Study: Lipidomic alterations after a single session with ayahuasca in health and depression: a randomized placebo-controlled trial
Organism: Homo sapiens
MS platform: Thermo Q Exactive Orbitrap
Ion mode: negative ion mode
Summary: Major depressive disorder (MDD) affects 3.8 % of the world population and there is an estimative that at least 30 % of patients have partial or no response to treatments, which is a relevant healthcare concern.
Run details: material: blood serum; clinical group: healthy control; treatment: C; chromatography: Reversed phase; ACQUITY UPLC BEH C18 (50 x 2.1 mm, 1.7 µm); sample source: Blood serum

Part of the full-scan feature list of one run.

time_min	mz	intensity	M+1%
12.37	515.2855	2.3e5	-
12.37	377.9667	2.2e5	-
12.37	122.0329	1.6e5	-
12.39	231.1238	2.6e5	-
12.39	509.2529	2.5e5	-
12.39	280.9788	2.3e5	-
12.39	201.1497	2.1e5	-
12.39	489.1914	1.9e5	-
12.39	413.3272	1.8e5	-
12.40	495.4419	2.4e5	-
12.40	531.3170	2.4e5	-
12.40	264.1606	2.3e5	-
12.40	112.0768	2.3e5	-
12.40	439.2106	2.1e5	-
12.40	351.1576	1.9e5	-
12.40	433.2804	1.8e5	-
12.40	186.0311	1.6e5	-
12.41	333.1920	3.4e5	-
12.41	287.9945	2.0e5	-
12.41	329.1972	1.9e5	-
12.41	484.3123	1.9e5	-
12.41	314.1684	1.8e5	-
12.41	206.1550	1.7e5	-
12.41	341.3059	1.7e5	-
12.41	295.1536	1.7e5	-
12.41	234.1579	1.6e5	-
12.42	197.9631	2.8e5	-
12.42	154.9474	1.8e5	-
12.42	489.2333	1.7e5	-
12.44	137.0274	4.4e5	-
12.44	369.1917	2.4e5	-
12.44	126.9050	2.1e5	-
12.45	327.1907	3.7e5	-
12.45	245.1395	3.3e5	-
12.45	387.2389	2.4e5	-
12.45	141.0921	2.3e5	-
12.45	382.3411	2.2e5	-
12.45	141.0124	2.1e5	-
12.45	494.2245	2.0e5	-
12.46	394.1736	3.8e5	-
